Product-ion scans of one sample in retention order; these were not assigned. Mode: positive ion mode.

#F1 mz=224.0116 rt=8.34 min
[133.0383,3]|[149.0388,8]|[177.0715,11]|[178.1137,3]|[179.0729,4]|[181.9543,23]|[182.9458,100]|[183.9785,5]

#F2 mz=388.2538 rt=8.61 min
[133.0685,100]|[175.2032,3]|[177.1316,76]|[195.2035,5]|[221.0859,23]|[239.2250,6]|[265.0571,24]|[283.0443,39]|[309.2038,6]|[327.0811,35]|[346.9417,5]|[353.1252,17]

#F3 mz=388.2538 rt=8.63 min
[133.0616,100]|[177.0732,69]|[195.1480,3]|[221.0468,19]|[239.1088,7]|[265.0228,22]|[283.0640,35]|[309.0774,4]|[327.0848,33]|[353.0552,13]

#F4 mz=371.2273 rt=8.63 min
[129.0420,3]|[133.0447,100]|[174.9910,3]|[177.0506,62]|[195.0553,3]|[221.0845,17]|[239.1107,5]|[265.0338,12]|[283.1847,30]|[327.1376,32]|[329.8571,6]

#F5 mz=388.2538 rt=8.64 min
[133.0707,100]|[177.0803,67]|[221.0926,17]|[239.1200,9]|[265.0291,17]|[283.1362,33]|[309.0412,5]|[327.1685,39]|[346.8627,4]|[353.0809,15]

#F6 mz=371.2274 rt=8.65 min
[133.0294,100]|[175.0797,4]|[177.0772,67]|[195.0267,3]|[221.0098,16]|[239.1844,6]|[265.0045,8]|[283.1157,32]|[327.1500,31]|[329.8571,4]

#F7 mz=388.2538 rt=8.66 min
[133.1012,100]|[175.1119,3]|[177.0854,78]|[195.1385,3]|[221.0908,24]|[239.0282,9]|[265.0599,20]|[283.1103,35]|[309.1939,7]|[327.1308,39]|[346.8076,4]|[353.0589,15]

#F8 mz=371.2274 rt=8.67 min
[129.0436,3]|[133.0478,100]|[177.0590,61]|[195.0913,3]|[221.0038,20]|[239.1226,8]|[264.9730,12]|[283.0956,27]|[324.8227,7]|[327.1205,31]|[328.9723,4]|[329.8313,6]

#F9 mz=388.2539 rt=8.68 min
[133.1062,100]|[177.0827,74]|[195.2113,4]|[221.0784,22]|[239.1233,6]|[265.1047,20]|[283.1107,41]|[309.0539,4]|[327.1612,38]|[340.9579,5]|[342.0326,4]|[345.7559,3]|[346.8366,10]|[353.0981,11]

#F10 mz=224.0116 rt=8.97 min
[149.0546,6]|[177.1639,10]|[178.0344,3]|[181.0110,3]|[182.0244,13]|[182.9410,100]|[183.9999,5]|[195.0444,4]

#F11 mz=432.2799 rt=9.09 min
[133.0847,100]|[175.0915,6]|[177.1132,75]|[195.0936,5]|[218.9707,4]|[221.0784,43]|[223.1233,5]|[239.1184,6]|[265.0247,25]|[283.1475,17]|[309.1313,37]|[327.1960,56]|[353.0144,8]|[371.2047,56]|[384.8439,7]|[396.9991,24]

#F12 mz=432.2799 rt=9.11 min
[133.0299,100]|[175.0085,5]|[177.0583,69]|[195.0196,6]|[221.0349,40]|[239.0722,9]|[265.0191,21]|[283.1082,14]|[309.0825,28]|[327.1226,59]|[353.2624,6]|[371.1780,46]|[384.8773,5]|[397.0108,22]

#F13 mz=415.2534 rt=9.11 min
[133.0455,100]|[175.1310,6]|[177.0339,67]|[188.9831,4]|[221.0693,32]|[239.0945,7]|[265.0589,14]|[283.1831,12]|[289.0630,8]|[301.0685,9]|[302.1583,12]|[309.0415,11]|[327.1496,41]|[346.9210,4]|[353.0110,5]|[368.8762,6]|[371.1367,47]|[373.7652,6]

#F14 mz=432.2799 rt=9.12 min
[131.0524,3]|[133.0504,100]|[175.0246,7]|[177.0224,83]|[195.0103,4]|[221.1211,35]|[239.1349,7]|[265.0710,25]|[283.0714,13]|[309.0439,39]|[327.0699,57]|[353.1564,6]|[371.1271,62]|[384.8805,7]|[397.0788,22]

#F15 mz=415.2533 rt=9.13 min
[133.1002,100]|[175.1910,5]|[177.0701,80]|[221.0839,27]|[239.1480,6]|[265.1378,16]|[277.1392,7]|[283.0816,16]|[289.0797,10]|[301.0663,6]|[302.0579,16]|[309.0846,11]|[327.0850,47]|[346.8731,5]|[353.1892,6]|[368.8457,11]|[371.1915,48]|[373.7694,9]

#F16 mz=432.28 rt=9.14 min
[131.0415,3]|[133.0415,100]|[175.0078,6]|[177.0831,76]|[195.1056,3]|[219.0848,3]|[221.0922,39]|[239.1828,8]|[265.0837,24]|[283.1485,14]|[309.1089,28]|[327.1215,52]|[353.1089,7]|[371.0895,48]|[384.9066,7]|[386.9681,3]|[390.9034,4]|[397.1082,22]

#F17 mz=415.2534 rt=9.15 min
[133.0221,100]|[174.9375,8]|[177.0482,66]|[221.0958,28]|[239.2054,9]|[265.1443,16]|[277.1878,9]|[283.2131,15]|[289.2186,13]|[298.1400,13]|[301.1357,18]|[302.1030,34]|[309.1653,17]|[327.0550,43]|[346.9930,9]|[367.9424,9]|[368.9157,13]|[371.1504,40]

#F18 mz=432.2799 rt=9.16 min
[133.0597,100]|[175.0382,10]|[177.0566,75]|[195.0545,5]|[218.9479,5]|[221.0087,42]|[223.0780,5]|[239.1309,9]|[265.1399,19]|[283.0710,14]|[309.1349,32]|[327.1345,62]|[353.1000,6]|[371.2121,45]|[384.8969,18]|[385.8127,8]|[386.9783,5]|[397.0411,20]

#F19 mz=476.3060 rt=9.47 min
[175.0043,10]|[177.0541,100]|[221.0055,48]|[223.1020,7]|[239.1818,12]|[265.0695,45]|[267.0070,5]|[283.0407,10]|[309.1058,35]|[317.0253,5]|[327.1308,20]|[352.9982,32]|[371.2101,60]|[396.9483,9]|[415.1802,85]|[429.8669,6]|[431.0874,6]|[441.0945,24]

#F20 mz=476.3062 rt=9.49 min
[175.1464,11]|[177.0233,100]|[219.1232,8]|[221.0697,50]|[223.1344,9]|[239.0576,12]|[265.0705,51]|[267.1508,6]|[283.0549,13]|[309.0749,38]|[327.1625,26]|[353.0896,46]|[371.0920,81]|[397.2296,10]|[415.1144,74]|[441.1081,28]

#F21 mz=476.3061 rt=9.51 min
[175.0965,7]|[177.0918,100]|[219.1390,5]|[221.0383,56]|[223.0960,5]|[239.0624,9]|[265.0459,50]|[267.2081,5]|[283.1584,14]|[309.0344,39]|[327.1935,20]|[353.0833,40]|[371.1714,76]|[397.1342,10]|[415.1788,79]|[441.1285,32]

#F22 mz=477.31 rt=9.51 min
[175.0551,9]|[177.0539,100]|[178.1502,9]|[221.1559,36]|[223.0870,6]|[239.1079,13]|[265.0834,42]|[283.1049,13]|[309.0911,34]|[327.1806,14]|[353.1415,25]|[354.1136,8]|[371.1185,64]|[372.2030,10]|[397.2180,8]|[415.1601,70]|[416.2051,15]|[441.0902,25]

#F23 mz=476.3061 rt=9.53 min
[175.0409,9]|[177.0788,100]|[179.0283,3]|[219.0056,4]|[221.0997,45]|[223.0578,10]|[239.0533,13]|[265.0487,62]|[267.1570,3]|[283.1290,26]|[309.0317,45]|[327.1247,24]|[353.1018,43]|[371.0850,82]|[397.0684,11]|[415.1523,80]|[441.0714,33]

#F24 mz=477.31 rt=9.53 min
[175.0632,16]|[177.0869,100]|[178.0748,7]|[221.0244,45]|[223.1278,8]|[239.1284,8]|[265.0598,42]|[283.1022,15]|[309.0864,29]|[327.1519,18]|[353.1176,35]|[371.1857,73]|[372.1436,8]|[396.9544,7]|[415.1808,65]|[416.0973,8]|[441.1016,24]|[442.1425,7]

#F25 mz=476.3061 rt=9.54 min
[175.0364,13]|[177.0660,100]|[195.2001,4]|[219.0133,6]|[221.0916,43]|[223.1590,7]|[239.1055,9]|[265.0160,50]|[267.2499,4]|[283.2263,15]|[309.0381,35]|[317.1458,3]|[327.2202,19]|[353.1107,40]|[371.1867,73]|[397.0674,8]|[415.1836,74]|[441.1242,31]

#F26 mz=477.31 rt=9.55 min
[175.0898,10]|[177.0665,100]|[178.1133,9]|[221.1074,45]|[239.1078,12]|[265.1077,47]|[266.0868,6]|[283.1541,13]|[309.0782,39]|[327.1366,21]|[353.0819,38]|[354.1583,7]|[371.1305,71]|[372.2743,12]|[397.1114,10]|[415.1598,60]|[416.1709,15]|[441.0957,22]

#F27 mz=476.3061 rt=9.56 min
[175.1125,13]|[177.1015,100]|[195.1097,7]|[219.0637,4]|[221.0403,57]|[223.0916,7]|[239.1149,18]|[265.0809,53]|[283.1496,14]|[309.0877,47]|[327.2298,19]|[353.0669,51]|[371.2070,86]|[397.0878,10]|[415.1234,87]|[431.0754,5]|[440.1142,4]|[441.1325,39]

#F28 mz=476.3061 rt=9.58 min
[175.1490,18]|[177.0346,100]|[220.9703,56]|[223.2584,6]|[239.1033,11]|[265.0204,54]|[283.0918,11]|[309.1544,49]|[317.1774,12]|[327.1817,18]|[353.0402,52]|[371.2229,90]|[397.2148,12]|[415.1850,81]|[429.8271,11]|[431.1129,15]|[434.7233,24]|[441.0268,38]

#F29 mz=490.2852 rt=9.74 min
[147.0524,15]|[177.1277,25]|[190.9816,26]|[207.0718,13]|[221.0367,17]|[234.9891,48]|[265.0024,21]|[279.0222,48]|[309.0078,11]|[323.0078,38]|[367.0676,32]|[371.1120,19]|[385.0427,22]|[411.0945,18]|[427.0519,36]|[429.1517,26]|[443.8864,10]|[455.0940,100]

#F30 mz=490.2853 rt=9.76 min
[147.1196,10]|[176.9877,25]|[191.1371,21]|[207.0488,9]|[221.0029,17]|[235.0092,52]|[251.1282,11]|[265.2022,10]|[278.9612,33]|[323.0269,19]|[338.9208,9]|[367.1480,30]|[371.2409,15]|[385.2132,19]|[411.0331,10]|[427.0087,25]|[429.0707,19]|[455.0735,100]

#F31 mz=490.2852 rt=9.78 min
[177.0370,24]|[190.9277,28]|[207.0130,16]|[221.0970,12]|[235.0275,42]|[265.1681,25]|[267.0432,12]|[279.0846,29]|[323.0669,31]|[344.9432,17]|[367.1057,33]|[371.2249,14]|[385.0844,16]|[427.2008,30]|[429.1389,19]|[442.9360,18]|[445.0167,19]|[455.0525,100]

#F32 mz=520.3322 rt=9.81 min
[175.0312,12]|[177.0465,88]|[221.1582,46]|[239.0573,7]|[265.0578,56]|[283.2092,22]|[309.0293,66]|[327.2171,19]|[352.6726,6]|[353.2274,34]|[371.1598,21]|[397.2000,36]|[413.3144,5]|[415.2046,100]|[441.0982,9]|[459.2424,94]|[474.7492,9]|[485.0403,36]

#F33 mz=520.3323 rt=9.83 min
[175.0331,13]|[177.0467,97]|[218.9987,9]|[221.0721,58]|[223.0687,11]|[239.0993,14]|[265.0192,55]|[267.1555,13]|[283.1584,23]|[309.0304,66]|[327.2036,24]|[352.9845,47]|[371.1140,31]|[397.0562,42]|[415.1736,98]|[441.0965,21]|[459.2470,100]|[485.0743,32]

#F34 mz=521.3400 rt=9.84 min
[175.0454,13]|[177.0778,100]|[221.0302,60]|[239.1902,13]|[265.0982,61]|[283.1011,24]|[309.0493,71]|[310.1183,12]|[327.1432,20]|[353.1285,40]|[371.1580,26]|[397.0578,35]|[415.1537,83]|[416.2368,14]|[441.2165,14]|[459.1504,89]|[460.1620,21]|[485.1304,30]

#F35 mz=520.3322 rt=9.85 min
[175.0372,15]|[177.0640,100]|[219.1259,7]|[221.0367,60]|[223.0822,14]|[239.0990,11]|[264.9932,57]|[267.1052,10]|[283.0441,24]|[309.0681,69]|[327.1385,13]|[353.0547,43]|[371.1644,29]|[397.0282,40]|[415.1205,78]|[441.1502,8]|[459.1294,100]|[485.1249,31]

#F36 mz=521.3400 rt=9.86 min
[177.1097,100]|[221.0381,53]|[223.1066,11]|[239.1516,10]|[265.0164,53]|[283.1062,17]|[309.0921,58]|[310.1147,13]|[327.1566,17]|[353.0470,33]|[371.1826,28]|[397.0787,38]|[415.1879,71]|[416.2276,11]|[441.0962,10]|[459.1998,75]|[460.4078,21]|[485.1497,32]

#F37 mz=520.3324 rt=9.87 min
[175.0759,20]|[177.0364,100]|[221.0430,72]|[223.0698,11]|[239.1270,21]|[265.0314,63]|[267.0627,7]|[283.0899,20]|[309.1014,76]|[311.1538,8]|[327.1129,21]|[353.0074,45]|[371.1323,30]|[397.0987,49]|[415.1248,96]|[441.2087,12]|[459.1987,97]|[485.0376,35]

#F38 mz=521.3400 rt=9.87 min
[175.0515,11]|[177.0495,100]|[218.9700,11]|[221.0378,59]|[239.1451,12]|[265.0812,55]|[283.1551,21]|[309.0744,60]|[327.1603,15]|[353.0492,45]|[371.2590,23]|[397.0925,29]|[415.1771,89]|[416.2785,19]|[459.2267,83]|[460.2294,18]|[484.9998,33]|[486.3122,12]

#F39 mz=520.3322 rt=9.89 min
[175.0404,14]|[177.0401,94]|[219.0926,8]|[221.0220,52]|[223.0547,15]|[239.1407,9]|[265.0755,55]|[267.1898,8]|[283.0939,17]|[309.0597,67]|[327.1445,15]|[353.0494,48]|[371.1744,26]|[397.0736,36]|[415.1601,85]|[441.0759,11]|[459.1695,100]|[484.9960,35]

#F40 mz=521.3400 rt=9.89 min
[175.0079,13]|[177.0315,100]|[221.0000,63]|[223.1368,8]|[238.9917,11]|[265.1010,51]|[283.1922,18]|[309.1038,50]|[309.9272,10]|[327.1804,19]|[353.0554,36]|[371.1202,18]|[397.1678,32]|[415.1307,73]|[416.1844,16]|[459.2021,71]|[460.1542,23]|[485.0773,28]

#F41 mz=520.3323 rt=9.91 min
[175.0636,13]|[177.0679,83]|[218.9861,7]|[221.1240,47]|[223.2122,8]|[239.1008,8]|[265.0494,52]|[283.1494,17]|[309.0821,60]|[327.1452,17]|[353.0867,36]|[371.1756,29]|[397.0792,39]|[415.2310,87]|[441.2203,12]|[459.2444,100]|[474.8690,8]|[485.0800,42]

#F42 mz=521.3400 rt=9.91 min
[175.1145,16]|[177.0379,100]|[221.0652,69]|[239.1528,15]|[265.1771,60]|[283.2408,26]|[309.0097,78]|[327.2025,23]|[353.0496,38]|[354.1531,14]|[371.1626,25]|[397.1557,50]|[415.2171,83]|[416.1328,14]|[459.1954,100]|[460.2274,11]|[474.9133,13]|[484.9580,29]

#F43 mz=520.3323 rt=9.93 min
[177.0318,100]|[221.0550,69]|[239.1854,11]|[264.9761,50]|[283.1415,12]|[309.1320,75]|[326.9488,15]|[353.1822,32]|[371.0805,26]|[397.0826,50]|[415.3091,95]|[441.2986,9]|[453.1126,9]|[459.1776,97]|[472.9062,27]|[473.8607,22]|[478.6790,19]|[485.1783,47]

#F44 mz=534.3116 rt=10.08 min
[177.0432,18]|[190.9189,26]|[206.9972,10]|[221.0963,21]|[235.0079,51]|[265.1129,20]|[279.1247,33]|[309.2196,8]|[323.0356,46]|[366.9879,25]|[411.0552,29]|[415.3568,14]|[429.0722,24]|[455.1843,13]|[470.9898,26]|[473.1660,22]|[488.8208,11]|[499.0317,100]

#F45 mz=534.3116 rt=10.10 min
[177.0932,21]|[191.0705,25]|[220.9759,21]|[235.0186,42]|[265.0518,20]|[279.0037,42]|[309.1031,14]|[323.0155,36]|[353.0974,13]|[367.0397,22]|[410.9677,24]|[415.1430,17]|[429.2511,27]|[455.1653,12]|[471.1117,20]|[473.1344,21]|[488.8633,12]|[499.0832,100]

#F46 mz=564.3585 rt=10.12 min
[177.0531,100]|[218.9595,12]|[221.0798,57]|[265.0685,64]|[267.1327,13]|[283.0142,20]|[309.0318,76]|[327.1131,24]|[353.0996,74]|[371.1456,17]|[397.2047,41]|[415.0645,32]|[441.0383,30]|[459.1219,92]|[503.2304,98]|[517.8604,15]|[518.8048,13]|[529.0756,33]

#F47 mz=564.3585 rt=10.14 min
[175.0777,13]|[177.0728,81]|[219.1067,10]|[221.1029,51]|[223.2226,15]|[265.0251,67]|[283.1159,24]|[309.0736,67]|[327.1126,25]|[353.0374,60]|[371.2291,18]|[397.0402,31]|[415.1765,26]|[441.0945,35]|[459.1786,88]|[485.1087,13]|[503.1753,100]|[529.0700,34]

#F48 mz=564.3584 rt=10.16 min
[175.0878,16]|[177.0269,100]|[218.9855,12]|[221.0351,80]|[223.0900,12]|[265.0186,70]|[267.0948,13]|[283.0830,23]|[309.0670,81]|[327.1633,26]|[353.0936,74]|[371.1044,23]|[397.0795,50]|[415.1491,33]|[441.0934,48]|[459.1835,85]|[503.1422,99]|[529.2240,35]

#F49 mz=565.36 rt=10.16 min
[175.0603,20]|[177.0902,93]|[221.0806,66]|[265.1332,70]|[283.1255,15]|[309.0929,74]|[327.1189,24]|[353.1109,54]|[354.0094,17]|[371.1466,22]|[397.1029,35]|[415.1619,38]|[441.0887,42]|[459.1840,100]|[460.1778,15]|[503.1306,100]|[504.1746,23]|[529.1213,40]

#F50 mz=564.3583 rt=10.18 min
[174.9773,9]|[177.0797,63]|[219.0346,15]|[221.0901,55]|[265.0356,49]|[267.1752,9]|[283.1422,17]|[309.0948,43]|[327.1607,17]|[353.0085,52]|[371.1245,21]|[397.0835,29]|[415.2225,22]|[441.0372,30]|[459.1819,67]|[485.0404,12]|[503.1754,100]|[529.1160,25]

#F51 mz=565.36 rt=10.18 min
[175.0196,14]|[177.0859,88]|[221.0915,63]|[265.0585,68]|[267.2492,12]|[283.2849,20]|[309.1016,80]|[327.0858,27]|[353.0831,60]|[371.1823,21]|[397.0594,42]|[415.2310,35]|[440.9949,39]|[459.1851,100]|[460.1196,22]|[503.2043,92]|[504.1994,22]|[529.0307,39]

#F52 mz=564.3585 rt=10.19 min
[177.0667,84]|[219.0162,13]|[221.0965,75]|[223.1349,13]|[265.0567,70]|[267.1249,12]|[283.1274,22]|[309.1837,83]|[327.2358,25]|[353.0598,65]|[371.1713,26]|[397.0883,47]|[415.2482,31]|[441.0650,37]|[459.2122,93]|[484.9873,14]|[503.1964,100]|[529.2286,37]

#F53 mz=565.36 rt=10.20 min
[177.1035,98]|[221.0777,83]|[265.0836,82]|[267.2361,17]|[283.0946,22]|[309.1956,74]|[327.2248,23]|[353.0714,91]|[371.2432,27]|[397.0998,36]|[415.1733,32]|[441.1149,43]|[459.1262,100]|[460.2392,21]|[503.1978,90]|[504.1743,22]|[518.7112,20]|[529.1088,53]

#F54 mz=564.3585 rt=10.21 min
[177.1145,86]|[220.9975,65]|[265.1747,48]|[283.1341,19]|[309.1139,55]|[327.1827,18]|[353.0047,58]|[371.1802,21]|[396.9824,31]|[415.1986,45]|[418.7670,13]|[441.1511,37]|[459.1587,75]|[503.2148,100]|[504.1323,10]|[516.7825,13]|[518.8088,25]|[529.2169,35]

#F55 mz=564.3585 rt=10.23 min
[177.1665,62]|[221.0762,30]|[223.1719,13]|[265.0438,36]|[309.1949,49]|[327.3375,16]|[353.1264,61]|[371.3144,13]|[397.1842,32]|[415.2051,21]|[418.8257,33]|[441.1659,24]|[459.2304,66]|[460.2779,14]|[503.2477,100]|[516.7128,20]|[518.7092,47]|[529.1251,19]

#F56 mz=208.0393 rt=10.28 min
[89.1004,11]|[127.0988,32]|[130.9859,8]|[133.1156,13]|[145.0819,4]|[147.1290,7]|[148.9374,5]|[151.0819,30]|[152.1385,5]|[161.0104,81]|[162.0267,10]|[163.2071,4]|[165.0795,13]|[165.9794,22]|[166.8570,100]|[173.0066,4]|[179.0133,14]

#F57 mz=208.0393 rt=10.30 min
[89.1165,18]|[117.0355,4]|[121.1549,6]|[123.1398,3]|[127.0907,55]|[133.0845,30]|[147.1527,9]|[148.9229,10]|[151.1331,36]|[160.9482,83]|[162.0172,14]|[163.0230,14]|[163.9491,11]|[165.1167,8]|[166.0585,52]|[166.9590,100]|[176.1988,7]|[176.8538,4]

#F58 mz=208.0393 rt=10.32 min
[105.1090,4]|[127.0950,50]|[131.1182,9]|[133.0408,16]|[145.1752,17]|[149.1063,3]|[151.1705,25]|[161.0003,60]|[163.1655,4]|[163.9862,3]|[165.0529,6]|[166.0449,22]|[166.9066,100]|[176.1230,3]|[179.1435,6]|[183.8972,3]|[208.0367,3]

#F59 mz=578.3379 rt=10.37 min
[177.1225,17]|[191.1090,13]|[221.1809,15]|[235.0084,41]|[265.1227,11]|[278.9707,42]|[309.0534,30]|[323.0549,37]|[353.1564,12]|[367.0057,19]|[410.9637,24]|[429.2037,12]|[455.2434,13]|[459.2200,12]|[473.1680,16]|[515.0417,28]|[517.1694,29]|[543.0139,100]

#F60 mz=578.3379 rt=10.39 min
[177.1312,17]|[191.1064,22]|[220.9798,15]|[235.0387,39]|[264.9924,15]|[278.9802,26]|[309.1493,19]|[323.0492,47]|[353.0422,13]|[367.0765,34]|[411.0387,19]|[455.0858,36]|[459.1517,15]|[473.1465,33]|[515.0450,30]|[517.1546,23]|[531.8800,14]|[543.0453,100]

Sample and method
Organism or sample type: Thalassiosira pseudonana
Mass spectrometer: Thermo Scientific LTQ FT Ultra
Study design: The study characterizes dissolved organic matter produced by the diatom Thalassiosira pseudonana using untargeted metabolomics. It profiles both intracellular (endo) and extracellular (exo) metabolites.
Method: reverse phase LC, LTQ FT Ultra, ESI positive
Extract: 90:10 water:acetonitrile
Data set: MetaboLights MTBLS144 - GNPS Dissolved organic matter produced by Thalassiosira pseudonana
